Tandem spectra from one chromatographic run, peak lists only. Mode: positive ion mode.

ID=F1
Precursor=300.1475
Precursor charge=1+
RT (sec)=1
m/z height
92.949 1
105.122 1
118.021 1
123.870 1
123.916 1
224.841 1
256.755 1
300.145 100
END

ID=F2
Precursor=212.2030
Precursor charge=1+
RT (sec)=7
m/z height
128.081 4
136.107 83
141.126 27
150.136 64
170.178 31
176.116 13
177.918 6
179.048 15
194.144 100
END

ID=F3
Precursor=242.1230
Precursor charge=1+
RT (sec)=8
m/z height
141.968 18
144.000 3
206.219 38
207.101 3
224.158 81
225.217 100
END

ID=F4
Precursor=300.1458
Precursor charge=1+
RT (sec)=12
m/z height
91.906 1
100.863 1
141.826 1
153.921 1
178.933 1
222.819 1
268.262 1
274.869 1
300.146 100
END

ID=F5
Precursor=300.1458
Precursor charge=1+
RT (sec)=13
m/z height
200.061 10
202.134 4
214.170 16
223.267 16
241.885 10
254.127 3
256.147 5
257.115 9
258.250 7
265.085 10
268.300 18
269.265 8
282.199 48
283.320 100
END

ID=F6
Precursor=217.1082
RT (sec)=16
m/z height
89.053 9
111.122 12
129.071 11
135.059 5
155.120 48
158.096 20
159.170 4
173.189 100
END

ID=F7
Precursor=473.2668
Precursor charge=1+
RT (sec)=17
m/z height
121.904 16
123.088 4
172.089 11
209.062 5
228.131 5
251.313 38
279.145 26
311.179 8
316.229 20
323.090 38
337.172 15
343.294 3
356.817 5
384.421 10
388.115 36
389.104 6
391.227 7
413.123 75
414.771 47
417.007 44
428.835 5
447.122 12
450.761 52
455.150 86
456.372 100
END

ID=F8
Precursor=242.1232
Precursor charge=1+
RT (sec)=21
m/z height
123.134 16
140.073 2
142.139 22
186.100 27
207.237 17
225.278 100
END

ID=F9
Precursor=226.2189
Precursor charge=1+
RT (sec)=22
m/z height
136.158 45
140.182 10
145.121 2
152.169 8
152.839 10
155.076 8
164.185 5
166.076 18
179.957 34
182.192 19
190.236 12
191.204 22
194.183 30
209.241 100
210.240 8
END

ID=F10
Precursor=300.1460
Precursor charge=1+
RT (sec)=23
m/z height
125.128 5
199.193 2
211.936 8
213.999 2
238.275 4
243.182 11
257.274 6
283.258 100
END

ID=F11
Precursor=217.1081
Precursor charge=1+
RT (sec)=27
m/z height
111.028 3
155.085 100
158.013 10
173.095 99
176.031 13
199.126 39
200.240 8
END

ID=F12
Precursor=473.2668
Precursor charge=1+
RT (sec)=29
m/z height
128.958 19
197.189 41
209.052 3
271.177 7
291.066 57
325.151 44
339.036 3
371.209 25
372.453 3
383.952 15
388.126 32
388.897 6
391.291 100
398.265 12
401.262 22
405.122 34
413.397 72
415.321 100
417.392 64
437.483 57
455.269 38
456.518 74
END

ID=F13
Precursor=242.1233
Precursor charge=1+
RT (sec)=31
m/z height
57.073 6
88.025 4
99.089 7
125.092 8
142.121 5
182.188 3
200.222 7
206.186 11
225.218 100
END

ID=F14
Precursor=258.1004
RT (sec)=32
m/z height
127.079 2
131.029 2
138.090 2
141.068 2
192.832 2
201.195 2
205.186 2
241.876 2
258.097 100
END

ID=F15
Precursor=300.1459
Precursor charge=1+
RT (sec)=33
m/z height
253.205 1
254.055 1
256.775 1
259.855 1
268.265 2
294.839 1
300.145 100
END

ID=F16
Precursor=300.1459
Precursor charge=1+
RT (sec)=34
m/z height
111.089 3
156.084 7
196.093 14
240.146 12
268.304 100
270.996 12
282.241 62
283.199 34
END

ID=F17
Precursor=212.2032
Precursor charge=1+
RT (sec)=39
m/z height
136.178 16
137.182 20
141.178 28
153.154 37
171.179 8
178.179 5
179.087 13
180.217 10
195.237 100
END

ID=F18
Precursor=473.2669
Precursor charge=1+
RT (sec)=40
m/z height
263.215 9
328.118 15
347.997 4
367.096 12
371.418 31
385.354 3
389.099 5
390.965 14
405.028 8
405.987 10
410.132 22
413.245 33
414.413 12
415.319 11
417.313 24
428.857 16
438.302 26
445.851 13
455.328 100
456.446 50
END

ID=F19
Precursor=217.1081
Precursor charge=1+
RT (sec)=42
m/z height
85.110 13
111.070 11
129.134 24
130.088 3
144.190 11
155.179 89
158.152 22
161.191 6
173.151 100
175.175 4
199.169 91
END

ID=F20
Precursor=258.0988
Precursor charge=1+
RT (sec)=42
m/z height
132.946 2
203.218 2
225.043 2
258.097 100
END

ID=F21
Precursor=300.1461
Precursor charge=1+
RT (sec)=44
m/z height
112.039 1
115.836 1
145.847 1
159.840 1
189.043 1
195.240 1
196.808 1
261.025 1
268.263 1
300.146 100
END

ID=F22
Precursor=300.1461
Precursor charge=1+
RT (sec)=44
m/z height
109.144 4
129.155 21
197.220 2
198.176 5
200.154 4
240.236 9
243.272 8
256.234 13
263.779 3
269.171 24
272.254 19
282.353 100
283.279 13
END

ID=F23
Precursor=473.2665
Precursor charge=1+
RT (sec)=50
m/z height
194.967 6
223.158 4
226.213 7
255.170 16
262.026 17
269.240 11
319.086 3
339.024 23
357.366 18
371.350 11
383.262 7
385.225 6
388.306 41
391.054 28
391.948 4
413.213 31
415.178 100
429.283 33
441.492 11
454.653 15
455.274 27
456.421 71
END

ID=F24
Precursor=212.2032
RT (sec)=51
m/z height
98.089 15
136.126 100
140.177 4
152.113 44
167.133 3
178.200 12
194.126 33
196.009 4
END

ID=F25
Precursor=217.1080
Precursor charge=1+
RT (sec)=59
m/z height
85.068 7
111.124 27
128.155 1
129.087 20
130.106 10
143.037 4
155.056 67
157.098 7
158.010 3
171.154 4
173.202 100
175.993 11
181.085 7
199.210 55
END

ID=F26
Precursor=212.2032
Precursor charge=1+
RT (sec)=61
m/z height
83.013 3
86.115 100
125.985 13
141.147 13
150.167 13
153.116 8
166.078 4
184.185 14
194.195 53
END

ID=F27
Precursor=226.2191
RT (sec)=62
m/z height
122.090 9
136.092 100
152.197 44
154.152 22
181.205 4
184.090 15
192.069 49
198.196 13
208.164 33
209.246 76
END

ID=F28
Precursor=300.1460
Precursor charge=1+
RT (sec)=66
m/z height
91.909 1
234.921 1
300.146 100
END

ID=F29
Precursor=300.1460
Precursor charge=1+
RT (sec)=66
m/z height
71.062 3
121.118 10
165.183 41
228.201 34
229.275 24
241.018 20
242.058 4
243.307 5
248.225 14
268.160 77
268.830 11
272.294 21
282.192 43
283.226 100
END

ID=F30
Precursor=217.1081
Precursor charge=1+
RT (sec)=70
m/z height
111.128 8
129.099 5
155.170 76
157.091 6
157.874 2
161.210 15
173.164 84
181.233 4
189.195 4
199.192 100
END

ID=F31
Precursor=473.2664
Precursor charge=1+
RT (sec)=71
m/z height
124.045 6
133.147 21
141.089 26
177.156 4
197.069 9
201.235 14
237.016 16
267.256 8
300.026 16
314.083 5
320.984 11
330.947 11
357.103 7
368.968 16
388.023 9
391.047 25
408.668 10
413.273 15
415.160 37
429.013 44
441.273 29
443.453 20
455.535 26
456.374 100
END

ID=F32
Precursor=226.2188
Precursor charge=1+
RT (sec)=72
m/z height
100.126 13
142.111 46
154.131 18
162.141 17
165.996 3
167.185 69
184.111 18
184.893 18
192.199 22
194.228 20
208.053 100
END

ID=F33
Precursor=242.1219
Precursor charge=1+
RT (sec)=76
m/z height
121.025 5
155.188 19
182.165 100
185.202 5
207.059 22
225.127 87
END

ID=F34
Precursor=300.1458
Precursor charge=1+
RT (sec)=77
m/z height
95.893 1
118.094 1
143.159 1
144.848 1
151.840 1
211.804 1
222.058 1
268.264 2
269.268 1
271.776 1
282.243 1
295.328 1
300.145 100
END

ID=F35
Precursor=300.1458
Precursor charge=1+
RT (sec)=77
m/z height
199.145 49
241.261 5
265.294 9
282.233 100
END

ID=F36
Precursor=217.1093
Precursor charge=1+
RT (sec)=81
m/z height
83.054 13
97.020 1
111.127 10
143.128 17
155.092 100
173.177 93
199.137 100
END

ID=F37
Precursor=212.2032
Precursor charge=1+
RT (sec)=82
m/z height
108.082 34
113.071 12
124.947 22
126.020 6
136.169 59
140.175 23
141.128 4
154.168 20
166.119 8
179.131 100
180.168 11
END

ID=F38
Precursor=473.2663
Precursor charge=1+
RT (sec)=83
m/z height
191.026 43
205.996 15
207.098 2
241.036 10
252.160 13
315.283 37
321.139 14
357.250 21
361.212 32
386.335 21
387.945 48
391.034 100
413.102 49
415.081 81
455.338 41
456.257 52
END

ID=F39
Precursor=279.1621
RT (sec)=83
m/z height
90.114 54
91.961 52
102.920 48
160.795 51
175.830 46
193.974 45
220.971 100
233.037 58
264.214 53
END

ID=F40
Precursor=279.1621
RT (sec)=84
m/z height
97.134 7
138.840 5
145.112 5
149.150 38
163.213 8
165.183 3
191.122 3
205.082 100
219.245 5
220.976 24
251.284 4
261.270 22
262.128 3
END

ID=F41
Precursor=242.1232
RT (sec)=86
m/z height
81.004 11
87.087 4
142.139 25
158.201 10
182.191 18
207.182 25
224.250 67
225.122 100
END

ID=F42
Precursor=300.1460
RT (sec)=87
m/z height
131.937 1
165.903 1
171.074 1
182.898 1
272.929 1
292.763 1
300.145 100
END

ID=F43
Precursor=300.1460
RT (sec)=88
m/z height
90.081 4
95.121 9
114.140 15
123.095 5
167.826 7
177.166 19
241.064 12
243.243 8
258.999 2
268.156 4
269.236 14
282.338 45
283.164 100
283.787 4
END

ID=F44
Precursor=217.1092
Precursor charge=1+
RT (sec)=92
m/z height
82.963 3
111.073 22
129.032 17
155.167 60
158.047 24
173.141 100
199.143 69
END

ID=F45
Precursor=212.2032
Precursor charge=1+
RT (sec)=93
m/z height
86.115 100
100.009 12
136.168 53
140.106 29
153.196 3
178.192 22
180.063 17
195.210 17
END

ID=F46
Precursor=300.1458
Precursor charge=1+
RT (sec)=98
m/z height
152.882 1
154.825 1
200.970 1
250.250 1
251.161 1
256.773 1
300.145 100
END

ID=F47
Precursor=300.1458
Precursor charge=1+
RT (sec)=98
m/z height
81.073 4
111.134 3
125.115 9
130.098 21
182.110 3
183.040 7
200.190 9
211.185 6
212.130 11
238.945 20
268.314 100
282.222 18
283.325 32
285.193 4
END

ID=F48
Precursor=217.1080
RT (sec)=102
m/z height
83.108 15
111.070 3
143.166 3
155.087 53
173.019 87
175.192 10
199.202 100
200.234 5
END

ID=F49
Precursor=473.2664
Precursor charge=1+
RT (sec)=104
m/z height
229.945 5
237.237 11
275.325 13
285.316 11
316.842 15
341.674 26
359.330 12
365.232 8
385.334 25
387.297 17
391.063 10
408.210 3
413.394 5
415.165 82
418.995 14
446.970 4
455.134 100
455.795 14
456.466 74
END

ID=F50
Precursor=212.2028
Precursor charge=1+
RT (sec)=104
m/z height
86.119 100
137.113 27
140.075 25
152.185 38
153.202 62
168.160 41
178.230 58
179.189 13
180.199 14
194.248 51
195.245 65
END

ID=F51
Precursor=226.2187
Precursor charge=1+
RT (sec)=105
m/z height
124.092 40
137.121 16
142.088 16
148.096 20
155.110 26
166.168 100
173.090 50
208.208 47
END

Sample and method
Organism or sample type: Homo sapiens
Instrument: LTQ Orbitrap Velos
Sample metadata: material: cells; time: 48 h; strain: HEK293T; treatment: viral protein orf6 plasmid
Project: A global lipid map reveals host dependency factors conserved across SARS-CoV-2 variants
